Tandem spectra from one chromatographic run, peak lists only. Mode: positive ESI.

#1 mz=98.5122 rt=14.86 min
<peaks>
87.0042 ... 100
96.0097 ... 80
77.9993 ... 12
97.0088 ... 9
86.0068 ... 5
88.0227 ... 4
95.0112 ... 3
88.0044 ... 3
</peaks>

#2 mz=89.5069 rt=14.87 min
<peaks>
87.0043 ... 100
77.9988 ... 13
82.9970 ... 4
86.0071 ... 3
88.0051 ... 3
</peaks>

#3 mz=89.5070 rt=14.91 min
<peaks>
87.0044 ... 100
77.9992 ... 15
86.0069 ... 3
88.0046 ... 3
82.9963 ... 3
</peaks>

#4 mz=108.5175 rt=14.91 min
<peaks>
87.0041 ... 100
96.0095 ... 57
77.9988 ... 17
86.0072 ... 10
105.0148 ... 7
82.9967 ... 5
95.0123 ... 5
99.0145 ... 4
77.0014 ... 2
</peaks>

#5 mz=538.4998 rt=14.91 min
<peaks>
507.4971 ... 100
498.4927 ... 89
507.9952 ... 46
247.9323 ... 32
339.9406 ... 28
493.1187 ... 25
468.3609 ... 25
494.1275 ... 21
348.1960 ... 20
449.2333 ... 20
188.9141 ... 20
442.9225 ... 20
471.2144 ... 19
176.9850 ... 19
214.9176 ... 19
222.9420 ... 19
482.7444 ... 19
474.3080 ... 18
</peaks>

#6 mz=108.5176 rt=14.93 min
<peaks>
87.0042 ... 100
96.0096 ... 60
77.9991 ... 32
86.0071 ... 13
105.0143 ... 8
82.9961 ... 6
95.0111 ... 3
77.0018 ... 2
99.0154 ... 2
</peaks>

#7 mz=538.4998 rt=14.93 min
<peaks>
507.4960 ... 100
498.4925 ... 89
483.9483 ... 22
320.8229 ... 21
508.0071 ... 18
345.0850 ... 15
229.9195 ... 15
310.2802 ... 13
454.9415 ... 13
520.0469 ... 12
519.4932 ... 11
481.8316 ... 11
249.9278 ... 11
500.0039 ... 11
515.2957 ... 11
318.9159 ... 10
410.9298 ... 10
267.7307 ... 10
</peaks>

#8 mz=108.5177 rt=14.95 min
<peaks>
87.0041 ... 100
96.0091 ... 65
77.9987 ... 24
86.0060 ... 10
95.0114 ... 7
82.9974 ... 7
98.0160 ... 7
105.0153 ... 5
99.9492 ... 3
88.0063 ... 2
99.0150 ... 2
</peaks>

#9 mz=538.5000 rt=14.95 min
<peaks>
507.4959 ... 100
498.4949 ... 74
498.9950 ... 25
508.0034 ... 24
489.4901 ... 15
84.9578 ... 14
467.7160 ... 14
415.9190 ... 14
229.9236 ... 14
453.4276 ... 14
227.9311 ... 14
438.2943 ... 14
460.6948 ... 13
478.3385 ... 13
274.8181 ... 13
483.1999 ... 13
319.9474 ... 12
99.0570 ... 12
</peaks>

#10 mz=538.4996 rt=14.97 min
<peaks>
509.9990 ... 100
519.0020 ... 78
507.5001 ... 44
498.5022 ... 38
480.4831 ... 35
500.9889 ... 26
508.0049 ... 22
510.5139 ... 20
519.5003 ... 17
467.8292 ... 14
527.0021 ... 13
368.8094 ... 13
482.2787 ... 13
430.7241 ... 12
437.8923 ... 11
444.8392 ... 11
512.7141 ... 11
519.5518 ... 11
</peaks>

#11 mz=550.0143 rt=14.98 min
<peaks>
526.9893 ... 100
538.4989 ... 56
527.4927 ... 40
115.9602 ... 24
538.9960 ... 21
539.4980 ... 15
508.9881 ... 14
529.4957 ... 14
526.4916 ... 12
517.9784 ... 10
539.9956 ... 8
133.9718 ... 7
526.0007 ... 7
537.5110 ... 6
519.5070 ... 6
527.9987 ... 6
509.4863 ... 6
510.0052 ... 6
</peaks>

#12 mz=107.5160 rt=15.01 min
<peaks>
87.0043 ... 100
96.0098 ... 40
77.9998 ... 24
86.0070 ... 11
81.9383 ... 8
105.0128 ... 4
89.9397 ... 4
99.9491 ... 3
90.9474 ... 3
82.9983 ... 3
77.0017 ... 3
88.0051 ... 3
95.0123 ... 3
88.9293 ... 3
</peaks>

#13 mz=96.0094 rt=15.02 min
<peaks>
87.0051 ... 100
96.0107 ... 43
77.9995 ... 20
86.0076 ... 13
94.0666 ... 6
81.9385 ... 4
82.9955 ... 3
90.9469 ... 2
</peaks>

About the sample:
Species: Homo sapiens
Instrument: maXis 4G
Preparation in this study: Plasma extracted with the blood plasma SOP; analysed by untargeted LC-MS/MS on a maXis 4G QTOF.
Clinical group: healthy
Material: blood plasma
Dataset: Nobel twin study blood plasma
Repository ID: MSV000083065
